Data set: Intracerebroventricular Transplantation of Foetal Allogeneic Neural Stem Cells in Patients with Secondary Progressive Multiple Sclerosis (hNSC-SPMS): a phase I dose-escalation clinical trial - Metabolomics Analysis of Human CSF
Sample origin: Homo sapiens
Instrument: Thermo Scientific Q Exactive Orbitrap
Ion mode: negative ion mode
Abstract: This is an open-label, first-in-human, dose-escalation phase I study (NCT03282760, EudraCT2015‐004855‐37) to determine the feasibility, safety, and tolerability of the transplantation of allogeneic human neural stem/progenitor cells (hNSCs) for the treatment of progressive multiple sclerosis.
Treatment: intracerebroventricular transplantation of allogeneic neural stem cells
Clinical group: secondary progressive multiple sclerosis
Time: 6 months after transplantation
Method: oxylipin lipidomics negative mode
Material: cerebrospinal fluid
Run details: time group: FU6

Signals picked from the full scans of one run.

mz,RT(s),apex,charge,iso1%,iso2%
192.928,267,2.5e4,-,-,-
201.037,267,4.3e4,-,-,-
524.062,267,3.6e4,-,-,-
583.433,267,1.3e5,-,-,-
266.962,267,5.1e4,-,-,-
388.285,268,1.7e5,-,-,-
180.972,268,1.3e5,-,-,-
487.054,268,1.3e5,-,-,-
361.081,268,1.2e5,-,-,-
287.044,268,8.7e4,-,-,-
473.030,268,6.9e4,-,-,-
284.992,268,6.5e4,-,-,-
323.220,268,5.7e4,-,-,-
530.004,268,5.7e4,-,-,-
348.010,268,5.4e4,-,-,-
185.042,268,2.8e4,-,-,-
104.952,268,2.4e4,-,-,-
452.072,268,2.3e5,1,28,29
226.986,268,2.3e5,-,-,-
434.129,268,2.1e5,-,-,-
465.092,268,2.0e5,1,42,-
350.970,268,1.9e5,-,-,-
465.055,268,1.9e5,-,-,-
761.151,268,1.8e5,1,66,66
274.972,268,1.5e5,-,-,-
527.020,268,1.4e5,-,-,-
306.961,268,1.2e5,-,-,-
488.107,268,1.1e5,1,39,-
634.015,268,9.8e4,-,-,-
491.090,268,9.0e4,-,-,-
467.054,268,8.6e4,-,-,-
244.997,268,8.5e4,-,-,-
641.107,268,7.9e4,-,-,-
171.027,268,7.6e4,-,-,-
505.052,268,7.3e4,-,-,-
283.994,268,7.1e4,-,-,-
389.282,268,7.1e4,-,-,-
209.975,268,6.1e4,-,-,-
302.985,268,6.1e4,-,-,-
491.107,268,5.2e4,-,-,-
102.779,268,5.2e4,-,-,-
525.056,268,4.9e4,-,-,-
157.050,268,2.7e4,-,-,-
154.995,268,2.3e4,-,-,-
379.156,268,3.0e5,1,29,-
477.093,268,2.6e5,-,-,-
539.094,268,2.2e5,1,43,-
208.975,268,2.2e5,-,-,-
503.069,268,1.9e5,1,28,-
301.006,268,1.8e5,-,-,-
689.111,268,1.7e5,1,63,50
103.039,268,1.5e5,-,-,-
363.042,268,1.4e5,-,-,-
305.964,268,1.4e5,-,-,-
457.051,268,1.2e5,1,43,-
507.139,268,1.2e5,-,-,-
717.106,268,1.1e5,1,45,-
417.071,268,1.1e5,-,-,-
501.051,268,1.0e5,-,-,-
483.059,268,9.2e4,-,-,-
469.043,268,9.1e4,-,-,-
667.048,268,8.4e4,1,57,-
369.127,268,8.3e4,-,-,-
102.955,268,7.1e4,-,-,-
443.012,268,7.0e4,-,-,-
507.104,268,6.4e4,-,-,-
569.067,268,6.4e4,-,-,-
388.865,268,6.2e4,-,-,-
431.124,268,6.1e4,-,-,-
593.038,268,5.7e4,-,-,-
505.125,268,5.0e4,-,-,-
558.990,268,4.6e4,-,-,-
535.134,268,4.4e4,-,-,-
145.086,268,4.4e4,-,-,-
503.050,268,4.3e4,-,-,-
131.034,268,4.2e4,-,-,-
160.973,268,3.7e4,-,-,-
227.986,268,3.4e4,-,-,-
433.013,269,1.3e5,-,-,-
525.039,269,9.0e4,-,-,-
447.144,269,5.9e4,-,-,-
128.958,269,5.9e4,-,-,-
421.031,269,5.8e4,-,-,-
565.018,269,5.6e4,-,-,-
215.009,269,4.9e4,-,-,-
478.088,269,5.6e4,-,-,-
183.011,269,5.0e4,-,-,-
154.946,269,4.1e4,-,-,-
323.169,269,4.0e4,-,-,-
523.062,270,1.5e5,1,55,-
416.337,270,6.3e4,-,-,-
313.238,270,6.2e4,-,-,-
451.023,270,5.6e4,-,-,-
729.479,270,5.1e4,-,-,-
478.093,270,3.3e4,-,-,-
162.019,270,3.2e4,-,-,-
237.044,270,2.6e4,-,-,-
249.978,270,2.6e4,-,-,-
311.742,270,2.4e4,-,-,-
409.273,270,7.0e4,-,-,-
223.376,270,2.9e4,-,-,-
389.254,270,2.8e4,-,-,-
257.212,270,2.2e4,-,-,-
423.044,271,4.8e4,-,-,-
447.064,271,2.8e5,1,35,21
397.226,271,1.7e5,1,27,-
409.022,271,8.4e4,1,30,46
463.077,271,4.5e4,-,-,-
529.306,271,2.7e4,-,-,-
479.018,271,2.7e4,-,-,-
107.024,271,1.9e4,-,-,-
421.227,271,1.3e5,1,26,-
441.252,271,9.1e4,1,30,-
414.322,271,7.1e4,1,28,-
463.234,271,5.7e4,-,-,-
485.278,271,5.2e4,-,-,-
372.066,271,3.4e4,-,-,-
313.043,271,2.7e4,-,-,-
315.254,271,2.1e4,-,-,-
609.448,271,1.9e4,-,-,-
411.093,272,2.5e4,-,-,-
187.133,272,2.0e4,-,-,-
345.132,272,6.2e4,-,-,-
162.893,272,5.7e4,-,-,-
446.085,272,4.2e4,-,-,-
314.168,272,3.7e4,-,-,-
167.082,272,2.9e4,-,-,-
136.050,272,2.6e4,-,-,-
595.121,272,2.3e4,-,-,-
171.019,272,2.1e4,-,-,-
327.094,273,2.9e4,-,-,-
371.124,273,2.5e4,-,-,-
341.270,273,6.1e4,-,-,-
525.040,273,3.3e4,1,46,-
789.423,273,2.8e4,-,-,-
229.180,273,2.2e4,-,-,-
385.260,273,2.1e4,-,-,-
485.020,274,3.1e4,-,-,-
157.097,274,2.7e4,-,-,-
127.086,274,2.5e4,-,-,-
571.111,274,2.5e4,-,-,-
153.102,274,2.5e4,-,-,-
144.065,274,2.2e4,-,-,-
179.056,274,2.6e4,-,-,-
158.892,274,2.4e4,-,-,-
134.035,274,2.4e4,-,-,-
291.200,274,2.2e4,-,-,-
192.928,274,2.2e4,-,-,-
405.035,274,2.1e4,-,-,-
431.317,274,2.0e4,-,-,-
407.257,275,1.5e5,1,22,29
409.273,275,8.8e4,1,24,34
297.244,275,1.1e5,1,22,-
524.062,275,2.7e4,-,-,-
305.176,276,1.8e5,1,20,-
583.433,276,3.6e4,-,-,-
503.286,276,3.5e4,-,-,-
223.376,276,3.4e4,-,-,-
411.158,276,2.9e4,-,-,-
295.228,276,2.8e4,-,-,-
373.163,276,2.1e4,-,-,-
307.047,276,3.9e4,-,-,-
291.016,276,2.9e4,-,-,-
199.170,277,2.3e4,-,-,-
407.145,277,1.8e5,1,21,30
300.043,277,1.1e5,-,-,-
588.331,277,8.9e4,1,37,-
316.057,277,6.9e4,-,-,-
425.071,277,5.0e4,1,21,-
317.054,277,4.8e4,-,-,-
424.074,277,4.1e4,-,-,-
301.041,277,3.8e4,-,-,-
233.028,277,3.6e4,-,-,-
365.035,277,2.9e4,-,-,-
524.278,277,2.4e4,-,-,-
243.196,277,9.2e4,1,14,-
224.032,277,8.6e4,-,-,-
479.017,278,4.6e4,1,39,-
270.215,278,2.4e4,-,-,-
645.066,278,2.4e5,1,49,42
582.050,278,2.5e4,-,-,-
683.093,278,2.5e4,1,59,-
105.044,278,2.3e4,-,-,-
159.009,278,2.2e4,-,-,-
272.231,278,2.1e4,-,-,-
735.036,278,2.1e4,-,-,-
667.048,279,1.3e5,1,52,34
418.959,279,1.3e5,1,28,23
759.044,279,6.4e4,1,69,53
689.093,279,5.7e4,1,64,49
576.997,279,5.4e4,1,45,29
581.050,279,3.9e4,-,-,-
713.053,279,3.1e4,1,56,-
662.056,279,3.0e4,1,55,39
569.068,279,2.0e4,-,-,-
205.159,279,6.1e4,-,-,-
289.937,279,3.0e4,-,-,-
269.151,279,2.0e4,-,-,-
564.331,280,9.6e4,1,27,-
449.098,280,2.8e4,-,-,-
